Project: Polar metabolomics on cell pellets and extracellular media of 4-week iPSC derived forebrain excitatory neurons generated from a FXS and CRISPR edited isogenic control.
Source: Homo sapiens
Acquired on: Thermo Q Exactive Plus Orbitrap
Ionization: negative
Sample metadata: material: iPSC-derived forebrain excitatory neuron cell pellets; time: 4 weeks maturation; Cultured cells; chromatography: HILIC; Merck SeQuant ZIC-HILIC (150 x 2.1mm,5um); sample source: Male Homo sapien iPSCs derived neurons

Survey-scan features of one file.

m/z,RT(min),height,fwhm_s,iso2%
150.066,8.35,5.3e5,10,-
124.050,8.35,5.2e5,10,-
74.023,8.38,6.9e6,11,-
94.979,8.38,6.6e6,87,-
130.086,8.38,3.8e6,25,-
133.032,8.38,8.2e5,8,-
118.040,8.38,5.4e5,10,-
306.077,8.40,1.3e7,28,2
102.055,8.40,1.0e7,25,-
114.018,8.40,3.0e6,4,-
89.023,8.40,2.1e6,7,-
78.958,8.40,1.6e6,6,-
142.050,8.40,9.2e5,10,-
131.045,8.40,7.7e5,4,-
74.023,8.45,1.0e7,6,-
88.039,8.45,7.1e6,6,-
76.969,8.45,8.3e5,17,-
308.072,8.45,5.4e5,28,-
96.968,8.47,4.7e6,10,-
133.032,8.47,1.5e6,6,-
174.032,8.47,1.5e6,17,-
174.050,8.47,6.2e5,18,-
78.958,8.49,2.4e6,6,-
112.039,8.52,1.4e6,24,-
174.033,8.52,1.4e6,18,-
175.037,8.52,9.0e5,28,-
174.054,8.52,6.5e5,7,-
174.024,8.52,5.7e5,20,-
146.045,8.54,7.8e7,25,1
128.034,8.54,2.4e7,33,2
104.034,8.54,1.2e7,20,-
88.039,8.54,8.7e6,11,-
106.040,8.54,7.1e6,6,-
107.035,8.54,3.7e6,6,-
145.051,8.54,1.9e6,6,-
91.029,8.54,1.1e6,8,-
136.051,8.54,7.8e5,6,-
82.028,8.54,7.6e5,4,-
120.056,8.54,7.2e5,6,-
157.051,8.54,6.8e5,4,-
